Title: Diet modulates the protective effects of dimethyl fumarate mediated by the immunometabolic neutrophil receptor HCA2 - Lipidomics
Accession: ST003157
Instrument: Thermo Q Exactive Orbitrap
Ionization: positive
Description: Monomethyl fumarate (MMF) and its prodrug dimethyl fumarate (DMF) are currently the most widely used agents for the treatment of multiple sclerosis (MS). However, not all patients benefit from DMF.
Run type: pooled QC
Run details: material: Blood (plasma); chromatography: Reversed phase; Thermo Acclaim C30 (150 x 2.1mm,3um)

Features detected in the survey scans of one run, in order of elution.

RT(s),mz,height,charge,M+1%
256,628.191,5.0e6,1,49
256,366.217,7.1e5,-,-
256,371.099,3.9e5,-,-
256,996.670,2.7e5,-,-
256,355.067,2.6e5,-,-
256,256.299,2.5e5,-,-
256,743.495,2.1e5,-,-
257,585.267,2.4e6,1,37
257,607.249,7.1e5,1,37
257,299.137,6.1e5,-,-
257,1130.611,3.9e5,-,-
257,629.230,3.4e5,1,51
259,508.374,1.2e6,1,31
259,732.477,2.3e5,1,47
260,707.503,3.2e5,1,42
260,440.290,2.8e5,-,-
260,406.326,2.8e5,-,-
260,480.379,2.2e5,-,-
260,664.451,2.2e5,1,36
262,560.366,6.7e6,1,31
262,501.293,1.4e6,1,26
262,532.371,1.4e6,1,33
262,473.298,5.1e5,1,22
262,576.339,3.8e5,-,-
262,952.643,2.8e5,2,76
262,930.125,2.3e5,1,73
264,510.389,1.1e7,1,29
264,520.373,6.6e5,1,31
265,793.624,1.2e7,1,47
265,771.642,1.0e7,1,49
265,710.195,2.8e6,1,58
265,362.301,1.8e6,1,25
265,489.310,1.5e6,1,21
265,266.171,1.4e6,-,-
265,896.610,1.3e6,1,51
265,511.293,8.6e5,-,-
265,602.415,7.3e5,1,26
265,466.327,6.8e5,-,-
265,536.405,6.7e5,1,43
265,564.400,4.7e5,1,28
265,334.306,4.6e5,-,-
265,431.382,3.6e5,1,43
265,469.387,2.2e5,-,-
265,809.597,2.1e5,-,-
269,584.426,3.8e5,-,-
269,792.199,2.7e5,-,-
271,678.468,1.7e6,1,44
271,700.450,2.3e5,-,-
273,503.327,5.0e5,1,32
273,562.421,4.0e5,1,31
275,672.461,6.6e5,1,37
275,456.403,3.9e5,1,30
275,328.320,2.2e5,-,-
281,720.455,1.3e6,1,51
281,950.634,1.2e6,1,49
281,727.499,1.1e6,-,-
281,698.474,1.0e6,1,47
281,955.587,8.7e5,1,74
281,615.458,8.7e5,1,44
281,705.517,7.4e5,1,44
281,542.320,5.5e5,1,26
281,617.474,4.7e5,1,49
281,694.440,4.6e5,1,51
281,637.439,3.9e5,1,41
281,525.309,3.6e5,-,-
281,577.481,3.2e5,1,36
281,547.291,3.2e5,-,-
281,562.325,2.7e5,-,-
281,782.567,2.7e5,1,42
281,966.629,2.2e5,-,-
283,546.351,5.7e6,1,29
283,487.278,1.2e6,1,28
283,518.320,1.0e6,1,27
283,544.337,8.4e5,1,29
283,1029.673,7.2e5,1,56
283,437.358,5.4e5,-,-
283,656.470,4.5e5,-,-
283,455.333,3.9e5,-,-
283,459.341,3.7e5,-,-
283,459.247,3.6e5,-,-
283,457.959,2.1e5,-,-
284,790.556,5.7e5,1,49
287,812.540,4.4e5,1,37
287,626.413,3.2e5,-,-
287,453.317,2.6e5,-,-
288,578.416,6.4e6,1,32
288,641.461,4.4e6,1,32
288,600.398,3.9e6,1,35
288,515.309,2.5e6,1,27
288,310.309,9.7e5,-,-
288,590.356,8.0e5,1,34
288,642.370,4.4e5,-,-
288,541.324,4.4e5,-,-
288,810.524,3.4e5,-,-
288,582.387,3.0e5,-,-
288,838.557,2.7e5,-,-
288,888.554,2.6e5,-,-
288,893.570,2.5e5,-,-
288,993.629,2.3e5,-,-
288,836.537,2.3e5,-,-
